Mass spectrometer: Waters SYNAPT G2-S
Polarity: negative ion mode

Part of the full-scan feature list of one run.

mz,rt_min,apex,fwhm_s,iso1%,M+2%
245.075,0.84,1.8e3,13,-,-
428.041,0.84,8.1e2,20,-,-
215.101,0.90,1.3e3,20,-,-
319.062,0.90,1.1e3,20,-,-
236.968,0.90,1.1e3,12,-,-
265.052,0.90,1.0e3,20,-,-
396.999,0.90,9.6e2,15,-,-
382.026,0.90,8.7e2,15,-,-
112.937,0.90,4.3e2,15,-,-
216.031,0.98,1.4e3,15,-,-
253.916,0.98,1.2e3,17,-,-
353.990,0.98,1.0e3,17,-,-
326.937,0.98,9.6e2,15,-,-
203.995,0.98,9.4e2,15,-,-
151.887,0.98,8.4e2,17,-,-
292.954,0.98,8.0e2,20,-,-
152.894,0.98,7.5e2,15,-,-
275.896,0.98,5.9e2,17,-,-
319.885,0.98,5.6e2,17,-,-
276.051,0.98,4.9e2,15,-,-
180.911,0.98,4.6e2,28,-,-
168.889,0.98,4.5e2,17,-,-
279.904,0.98,3.1e2,20,-,-
380.815,0.98,2.7e2,15,-,-
151.025,1.04,1.6e3,17,-,-
199.939,1.04,1.4e3,15,-,-
568.929,1.04,1.3e3,20,-,-
228.938,1.04,1.2e3,17,-,-
271.053,1.04,1.1e3,17,-,-
370.900,1.04,1.1e3,17,-,-
474.872,1.04,1.0e3,17,-,-
130.022,1.04,8.0e2,33,-,-
180.032,1.04,6.4e2,25,-,-
270.106,1.04,5.9e2,17,-,-
297.905,1.04,5.5e2,25,-,-
289.933,1.04,4.8e2,20,-,-
147.937,1.04,3.1e2,17,-,-
212.999,1.10,1.3e3,20,-,-
424.041,1.10,1.2e3,24,-,-
160.060,1.10,1.1e3,33,-,-
408.992,1.10,8.1e2,15,-,-
343.022,1.10,7.4e2,12,-,-
423.986,1.10,7.2e2,28,-,-
248.965,1.10,5.8e2,40,-,-
419.086,1.10,4.6e2,24,-,-
200.055,1.10,3.8e2,20,-,-
461.985,1.18,1.3e3,25,-,-
381.042,1.18,1.3e3,25,-,-
365.003,1.18,8.2e2,13,-,-
386.985,1.18,4.1e2,25,-,-
141.018,1.24,9.8e2,21,-,-
245.089,1.24,9.7e2,21,-,-
312.898,1.24,6.0e2,20,-,-
334.100,1.24,2.3e2,20,-,-
301.050,1.32,1.7e3,25,-,-
291.013,1.32,1.1e3,16,-,-
206.987,1.32,1.1e3,13,-,-
236.967,1.32,8.3e2,12,-,-
440.082,1.32,7.6e2,16,-,-
284.085,1.32,6.5e2,28,-,-
212.018,1.32,6.1e2,20,-,-
174.075,1.32,5.4e2,25,-,-
267.092,1.38,1.5e3,23,-,-
375.926,1.38,4.5e2,20,-,-
444.009,1.45,1.3e3,12,-,-
190.010,1.45,1.1e3,20,-,-
267.069,1.45,1.1e3,33,-,-
280.986,1.45,1.1e3,40,-,-
152.071,1.45,9.3e2,15,-,-
186.928,1.45,6.2e2,40,-,-
251.012,1.45,5.1e2,12,-,-
154.049,1.45,4.5e2,28,-,-
254.912,1.45,3.4e2,28,-,-
172.989,1.45,2.0e2,28,-,-
392.051,1.51,1.8e3,16,-,-
146.023,1.51,8.0e2,15,-,-
171.025,1.51,7.7e2,16,-,-
254.921,1.51,4.0e2,25,-,-
129.055,1.51,3.9e2,23,-,-
365.062,1.51,3.1e2,23,-,-
268.076,1.57,1.5e3,23,-,-
135.030,1.57,1.4e3,20,-,-
103.040,1.57,1.4e3,20,-,-
108.045,1.57,1.2e3,28,-,-
210.035,1.57,1.1e3,20,-,-
102.055,1.57,9.8e2,12,-,-
266.024,1.57,9.3e2,16,-,-
174.954,1.57,7.3e2,33,-,-
229.067,1.57,5.7e2,16,-,-
212.052,1.57,5.1e2,28,-,-
143.034,1.65,1.4e3,20,-,-
186.075,1.65,9.1e2,25,-,-
339.026,1.65,6.4e2,16,-,-
172.059,1.65,5.7e2,32,-,-
145.930,1.65,4.4e2,23,-,-
269.060,1.65,2.9e2,15,-,-
298.036,1.71,1.8e3,16,-,-
187.106,1.71,1.6e3,17,-,-
447.099,1.71,1.6e3,12,-,-
166.049,1.71,1.3e3,33,-,-
194.046,1.71,1.1e3,16,-,-
173.043,1.71,7.4e2,16,-,-
262.071,1.71,4.2e2,41,-,-
246.040,1.79,1.7e3,20,-,-
175.059,1.84,8.7e2,13,-,-
111.044,1.84,7.2e2,13,-,-
276.050,1.92,1.7e3,24,-,-
421.198,1.92,1.6e3,29,-,-
309.113,1.92,1.5e3,24,-,-
183.026,1.92,1.0e3,25,-,-
217.069,1.92,8.6e2,20,-,-
344.093,1.92,6.8e2,20,-,-
366.075,1.98,1.6e3,29,-,-
399.083,1.98,1.4e3,33,-,-
275.108,1.98,1.3e3,25,-,-
387.086,1.98,1.2e3,29,-,-
325.046,1.98,1.1e3,33,-,-
429.094,2.04,1.9e3,24,-,-
427.115,2.04,1.7e3,49,-,-
355.058,2.04,1.7e3,41,-,-
233.099,2.04,1.5e3,17,-,-
391.116,2.04,1.5e3,32,-,-
187.059,2.04,1.2e3,24,-,-
375.085,2.04,1.1e3,20,-,-
433.161,2.04,9.1e2,20,-,-
393.130,2.12,1.6e3,25,-,-
447.177,2.12,1.4e3,46,-,-
315.013,2.12,1.4e3,22,-,-
171.064,2.12,1.0e3,37,-,-
241.068,2.12,8.6e2,29,-,-
395.148,2.12,8.0e2,34,-,-
183.064,2.12,5.2e2,32,-,-
431.146,2.18,1.8e3,37,-,-
353.082,2.18,1.3e3,20,-,-
258.040,2.18,1.1e3,17,-,-
190.049,2.18,9.6e2,32,-,-
270.987,2.27,1.4e3,29,-,-
439.115,2.27,1.2e3,41,-,-
287.145,2.32,1.8e3,77,-,-
318.096,2.32,9.1e2,29,-,-
345.113,2.32,8.4e2,37,-,-
389.135,2.32,6.2e2,32,-,-
417.131,2.41,1.2e3,53,-,-
333.149,2.47,1.8e3,29,-,-
231.030,2.47,1.3e3,20,-,-
320.112,2.47,1.1e3,70,-,-
285.002,2.47,1.1e3,29,-,-
391.152,2.47,1.1e3,37,-,-
365.174,2.47,9.1e2,20,-,-
373.144,2.47,8.1e2,29,-,-
331.086,2.52,1.2e3,24,-,-
332.112,2.52,9.2e2,29,-,-
419.147,2.52,9.2e2,57,-,-
463.207,2.52,8.6e2,37,-,-
404.155,2.52,8.3e2,37,-,-
203.127,2.61,1.9e3,17,-,-
257.100,2.61,1.9e3,49,-,-
411.120,2.61,1.6e3,13,-,-
430.207,2.61,1.4e3,29,-,-
471.174,2.61,7.8e2,25,-,-
181.085,2.61,7.7e2,29,-,-
359.164,2.61,5.4e2,29,-,-
103.003,2.66,1.5e3,57,-,-
157.013,2.66,1.4e3,37,-,-
183.101,2.66,1.3e3,24,-,-
429.167,2.66,1.2e3,29,-,-
405.168,2.66,1.1e3,53,-,-
385.106,2.74,1.7e3,17,-,-
330.096,2.74,9.7e2,20,-,-
397.143,2.80,1.6e3,41,-,-
351.063,2.94,1.6e3,28,-,-
306.132,3.00,8.8e2,32,-,-
137.059,3.00,5.0e2,20,-,-
153.017,3.08,7.5e2,24,-,-
231.120,3.14,1.9e3,32,-,-
381.021,3.14,1.3e3,17,-,-
465.123,3.14,1.2e3,17,-,-
333.186,3.14,8.3e2,37,-,-
213.111,3.14,8.1e2,61,-,-
469.121,3.14,5.7e2,24,-,-
473.192,3.14,4.9e2,37,-,-
197.116,3.14,3.7e2,21,-,-
237.073,3.22,1.7e3,28,-,-
171.101,3.22,1.7e3,17,-,-
203.069,3.22,1.7e3,24,-,-
241.105,3.22,1.5e3,25,-,-
256.116,3.22,1.4e3,28,-,-
445.161,3.22,1.3e3,28,-,-
329.118,3.22,1.0e3,13,-,-
315.176,3.22,9.8e2,32,-,-
391.135,3.22,9.6e2,17,-,-
325.032,3.22,9.0e2,32,-,-
332.113,3.22,7.8e2,41,-,-
407.129,3.22,7.2e2,65,-,-
511.169,3.22,5.7e2,32,-,-
297.128,3.22,4.3e2,73,-,-
407.184,3.28,1.9e3,37,-,-
429.166,3.28,1.1e3,40,-,-
299.017,3.28,1.0e3,24,-,-
223.094,3.28,1.0e3,28,-,-
391.188,3.28,3.7e2,52,-,-
429.129,3.36,1.4e3,28,-,-
507.136,3.36,1.4e3,20,-,-
405.111,3.36,1.4e3,37,-,-
249.073,3.36,9.7e2,15,-,-
497.188,3.36,9.6e2,40,-,-
309.126,3.36,8.5e2,25,-,-
205.047,3.36,8.2e2,28,-,-
271.025,3.36,6.5e2,28,-,-
291.103,3.36,6.0e2,20,-,-
509.153,3.36,3.9e2,33,-,-
409.103,3.41,1.6e3,15,-,-
278.099,3.41,1.5e3,17,-,-
445.171,3.41,1.3e3,23,-,-
427.152,3.41,1.0e3,28,-,-
283.150,3.41,8.8e2,17,-,-
215.126,3.41,8.6e2,37,-,-
333.151,3.41,7.7e2,48,-,-
281.096,3.41,7.5e2,17,-,-
269.098,3.47,1.8e3,15,-,-
251.087,3.47,1.2e3,45,-,-
229.104,3.47,1.0e3,20,-,-
227.088,3.47,4.4e2,37,-,-
313.032,3.55,1.5e3,33,-,-
447.176,3.55,1.3e3,37,-,-
239.089,3.55,1.2e3,41,-,-
267.156,3.55,8.8e2,21,-,-
467.143,3.55,7.3e2,73,-,-
313.160,3.55,7.3e2,28,-,-
209.078,3.55,6.9e2,37,-,-
162.021,3.55,6.3e2,33,-,-
307.112,3.55,4.4e2,52,-,-
241.140,3.55,4.0e2,52,-,-
441.130,3.55,2.9e2,33,-,-
407.057,3.61,1.8e3,23,-,-
451.111,3.61,1.8e3,21,-,-
269.136,3.61,1.4e3,40,-,-
163.074,3.61,8.2e2,32,-,-
461.062,3.61,5.4e2,32,-,-
317.192,3.61,3.8e2,32,-,-
179.069,3.69,1.3e3,21,-,-
439.121,3.69,1.3e3,23,-,-
217.045,3.69,1.2e3,16,-,-
137.096,3.69,1.1e3,28,-,-
318.132,3.69,6.9e2,50,-,-
457.164,3.75,1.7e3,20,19,-
415.152,3.75,1.4e3,16,-,-
455.179,3.75,1.3e3,20,-,-
285.166,3.75,1.1e3,20,-,-
443.147,3.75,1.0e3,36,-,-
315.139,3.75,5.3e2,57,-,-
433.161,3.75,5.0e2,32,-,-
506.214,3.75,3.1e2,28,-,-
297.167,3.75,3.1e2,32,-,-
194.903,3.75,2.7e2,73,-,-
253.103,3.83,1.8e3,16,-,-
265.102,3.83,1.8e3,15,-,-
400.162,3.83,1.4e3,45,-,-
403.094,3.83,1.2e3,41,-,-
435.118,3.83,4.7e2,28,-,-
271.152,3.89,1.8e3,25,-,-
335.131,3.89,1.2e3,16,-,-
515.200,3.89,1.1e3,48,-,-
273.073,3.89,8.5e2,36,-,-
479.144,3.89,6.5e2,20,-,-
403.114,3.89,5.5e2,20,-,-
339.139,3.89,5.0e2,25,-,-
249.111,3.89,4.4e2,68,-,-
446.178,3.89,3.5e2,61,-,-
377.139,3.94,1.9e3,28,24,-
247.095,3.94,1.9e3,16,-,-
239.126,3.94,1.3e3,40,-,-
269.172,3.94,1.1e3,28,-,-
229.142,3.94,1.1e3,25,-,-
235.098,3.94,1.1e3,25,-,-
305.097,3.94,1.1e3,48,-,-
473.098,3.94,3.5e2,28,-,-
397.854,3.94,2.6e2,28,-,-
196.096,4.02,1.7e3,25,-,-
473.120,4.02,1.7e3,25,-,-
311.143,4.02,1.3e3,33,-,-
495.099,4.02,9.8e2,23,-,-
197.117,4.02,9.2e2,20,-,-
281.099,4.02,7.4e2,28,-,-
265.141,4.02,5.1e2,65,-,-
195.102,4.02,4.9e2,12,-,-
457.197,4.02,4.2e2,20,-,-
264.088,4.02,3.9e2,35,-,-
319.074,4.02,3.3e2,17,-,-
467.104,4.02,3.1e2,33,-,-
399.121,4.08,1.8e3,52,-,-
479.107,4.08,1.6e3,20,20,-
541.252,4.08,1.3e3,12,-,-
193.085,4.08,7.9e2,20,-,-
291.121,4.08,5.5e2,32,-,-
114.027,4.08,4.0e2,16,-,-
373.143,4.16,1.6e3,21,-,-
387.068,4.16,1.6e3,23,-,-
316.117,4.16,5.8e2,65,-,-
348.142,4.16,4.3e2,48,-,-
497.094,4.16,2.5e2,48,-,-
540.199,4.22,1.4e3,16,-,-
309.127,4.22,1.4e3,20,-,-
179.070,4.22,1.3e3,25,-,-
242.994,4.22,9.0e2,16,-,-
333.148,4.22,6.1e2,33,-,-
356.110,4.22,5.4e2,53,-,-
532.136,4.30,1.9e3,15,32,-
411.119,4.30,1.3e3,37,-,-
431.183,4.30,1.2e3,98,-,-
554.119,4.30,1.0e3,15,-,-
281.135,4.30,6.4e2,28,-,-
243.876,4.30,4.9e2,73,-,-
271.024,4.30,4.7e2,23,-,-
491.139,4.30,4.2e2,20,-,-
409.104,4.30,3.8e2,20,-,-
317.875,4.30,2.7e2,37,-,-
263.087,4.36,1.3e3,36,-,-
287.018,4.36,1.2e3,28,-,-
243.030,4.36,1.0e3,28,-,-
111.008,4.36,9.1e2,20,-,-
413.209,4.36,6.8e2,20,-,-
417.167,4.36,3.8e2,56,-,-
267.084,4.36,3.2e2,20,-,-
179.105,4.36,1.9e2,20,-,-
318.132,4.41,8.7e2,15,-,-
341.118,4.41,8.2e2,23,-,-
387.154,4.41,6.1e2,25,-,-
461.188,4.41,5.9e2,15,-,-
421.104,4.41,5.5e2,50,-,-
167.069,4.41,5.4e2,33,-,-
257.136,4.41,5.3e2,53,-,-
453.165,4.49,1.4e3,32,-,-
349.180,4.49,1.2e3,32,-,-
259.115,4.49,8.4e2,16,-,-
407.128,4.49,4.6e2,36,-,-
479.181,4.49,4.0e2,32,-,-
265.138,4.49,3.2e2,25,-,-
360.139,4.49,2.2e2,36,-,-
427.113,4.55,1.7e3,33,-,-
146.960,4.55,8.1e2,93,-,-
320.149,4.55,4.1e2,21,-,-
334.127,4.69,1.1e3,32,-,-
157.013,4.69,9.6e2,28,-,-
441.128,4.69,8.0e2,40,-,-
423.157,4.69,5.6e2,20,-,-
247.131,4.69,4.1e2,25,-,-
227.126,4.77,1.8e3,15,-,-
385.161,4.77,1.5e3,28,-,-
445.198,4.77,1.2e3,52,-,-
209.115,4.77,1.0e3,23,-,-
495.136,4.83,1.6e3,15,-,-
185.117,4.83,1.6e3,12,-,-
407.201,4.83,1.4e3,41,-,-
231.121,4.83,1.0e3,25,-,-
121.065,4.83,6.8e2,33,-,-
384.927,4.83,3.0e2,68,-,-
273.167,4.88,1.7e3,12,-,-
357.113,4.88,1.3e3,23,-,-
287.182,4.88,1.1e3,16,-,-
444.187,4.88,3.9e2,60,-,-
186.928,4.88,3.4e2,126,-,-
289.104,4.88,2.8e2,44,-,-
475.104,4.96,1.4e3,53,-,-
617.091,4.96,1.0e3,25,-,-
485.062,4.96,9.8e2,36,-,-
405.105,4.96,7.5e2,20,-,-
512.048,4.96,6.1e2,28,-,-
201.111,4.96,5.9e2,16,-,-
431.214,4.96,4.8e2,33,-,-
543.089,4.96,3.6e2,25,-,-
307.113,4.96,3.1e2,65,-,-
430.129,4.96,3.1e2,40,-,-
391.190,4.96,2.7e2,32,-,-
293.098,5.02,1.2e3,20,-,-
685.075,5.02,3.7e2,25,-,-
565.072,5.02,3.7e2,36,-,-
137.096,5.10,1.6e3,12,-,-
611.251,5.10,1.1e3,16,-,-
421.103,5.10,3.0e2,25,-,-
352.846,5.10,2.0e2,61,-,-
399.122,5.16,1.4e3,21,-,-
130.965,5.16,1.3e3,173,-,-
535.204,5.16,9.2e2,25,-,-
345.059,5.16,8.4e2,16,-,-
259.178,5.16,5.9e2,28,-,-
321.177,5.16,5.1e2,28,-,-
262.109,5.16,4.8e2,28,-,-
469.159,5.16,4.3e2,44,-,-
212.000,5.16,3.3e2,40,-,-
495.175,5.16,3.1e2,28,-,-
447.177,5.24,1.2e3,12,-,-
253.102,5.24,9.4e2,65,-,-
501.183,5.24,7.1e2,32,-,-
151.922,5.24,6.5e2,166,-,-
181.122,5.24,5.6e2,25,-,-
263.002,5.24,5.2e2,25,-,-
327.068,5.24,5.0e2,25,-,-
333.088,5.30,1.6e3,16,-,-
301.067,5.30,1.4e3,20,-,-
